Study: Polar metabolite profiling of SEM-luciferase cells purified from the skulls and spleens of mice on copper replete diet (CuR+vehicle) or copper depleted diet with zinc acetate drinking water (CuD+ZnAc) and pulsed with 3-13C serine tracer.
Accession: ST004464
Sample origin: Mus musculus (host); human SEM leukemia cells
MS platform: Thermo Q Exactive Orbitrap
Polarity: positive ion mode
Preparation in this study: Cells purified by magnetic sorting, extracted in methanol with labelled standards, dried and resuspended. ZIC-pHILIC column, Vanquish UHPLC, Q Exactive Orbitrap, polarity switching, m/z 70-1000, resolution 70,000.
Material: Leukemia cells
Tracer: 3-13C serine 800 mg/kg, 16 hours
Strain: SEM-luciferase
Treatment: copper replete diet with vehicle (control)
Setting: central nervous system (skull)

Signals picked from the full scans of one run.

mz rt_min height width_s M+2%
173.055 6.34 6.4e5 31 -
137.059 6.34 5.2e5 17 -
158.164 6.34 4.0e5 28 -
878.436 6.34 3.6e5 20 -
142.086 6.34 3.0e5 26 -
307.028 6.34 2.6e5 22 -
150.112 6.34 1.9e5 23 -
350.310 6.36 2.5e5 72 -
349.059 6.36 2.0e5 16 -
402.108 6.36 1.3e5 8 -
162.102 6.38 1.0e6 7 -
380.129 6.38 9.6e5 16 -
162.095 6.38 5.6e5 10 -
171.076 6.38 4.0e5 11 -
282.110 6.38 3.6e5 26 -
577.380 6.38 2.7e5 62 -
343.217 6.38 2.0e5 14 -
146.080 6.40 1.4e6 20 -
410.352 6.40 8.0e5 75 -
262.084 6.40 6.9e5 20 -
319.050 6.40 6.1e5 23 -
198.075 6.40 5.7e5 20 -
136.021 6.40 3.4e5 164 -
367.031 6.40 3.2e5 22 -
704.544 6.40 3.0e5 36 -
193.001 6.40 3.0e5 59 -
165.119 6.40 2.1e5 15 -
138.091 6.40 1.9e5 17 -
658.474 6.40 1.9e5 25 -
489.331 6.40 1.9e5 22 -
244.073 6.40 1.7e5 17 -
285.073 6.40 1.6e5 7 -
146.122 6.42 5.9e5 9 -
162.125 6.42 4.5e5 10 -
180.068 6.42 2.6e5 8 -
156.065 6.42 2.4e5 9 -
85.028 6.42 2.0e5 30 -
109.101 6.42 1.6e5 8 -
100.075 6.42 1.5e5 9 -
428.359 6.44 6.4e5 78 -
210.041 6.44 4.0e5 21 -
814.598 6.44 3.4e5 29 -
400.283 6.44 3.4e5 90 -
814.431 6.44 3.2e5 39 -
283.165 6.44 2.6e5 72 -
381.132 6.44 2.6e5 10 -
192.086 6.44 2.3e5 16 -
104.106 6.44 2.2e5 15 -
142.122 6.44 2.0e5 16 -
150.075 6.44 1.9e5 16 -
135.101 6.44 1.5e5 16 -
244.148 6.44 1.4e5 10 -
722.476 6.46 1.1e6 95 -
146.123 6.46 1.0e6 15 -
73.076 6.46 8.4e5 6 -
97.076 6.46 5.6e5 6 -
221.110 6.46 4.5e5 28 -
140.081 6.46 4.0e5 10 -
440.917 6.46 4.0e5 40 -
614.450 6.46 2.7e5 62 -
358.351 6.46 2.6e5 7 -
414.986 6.46 2.3e5 20 -
208.168 6.46 2.2e5 21 -
192.074 6.46 2.2e5 20 -
256.169 6.46 2.1e5 14 -
461.180 6.46 2.1e5 36 -
362.069 6.46 2.0e5 11 -
164.055 6.46 1.9e5 26 -
142.049 6.46 1.9e5 28 -
744.520 6.46 1.7e5 30 -
216.193 6.46 1.6e5 22 -
457.278 6.48 1.4e6 82 -
294.072 6.48 4.5e5 51 -
518.223 6.48 3.6e5 86 -
752.483 6.48 3.6e5 11 -
103.038 6.48 2.9e5 15 -
203.061 6.48 2.1e5 10 -
71.939 6.48 2.0e5 69 -
165.112 6.48 1.9e5 11 -
786.133 6.48 1.8e5 11 -
649.431 6.50 8.0e5 72 -
162.168 6.50 7.9e5 15 -
286.239 6.50 6.8e5 74 -
102.091 6.50 4.3e5 16 -
243.044 6.50 3.2e5 15 -
413.371 6.50 3.0e5 76 -
385.055 6.50 2.0e5 14 -
308.057 6.50 1.9e5 13 -
162.139 6.50 1.7e5 13 -
118.120 6.50 1.7e5 25 -
382.323 6.50 1.4e5 10 -
162.121 6.51 1.1e6 22 -
173.091 6.51 1.1e6 17 -
164.118 6.51 7.0e5 15 -
162.099 6.51 4.1e5 15 -
117.102 6.51 2.9e5 62 -
746.534 6.51 2.3e5 33 -
87.044 6.51 2.3e5 18 -
228.228 6.51 1.7e5 10 -
222.109 6.51 1.5e5 8 -
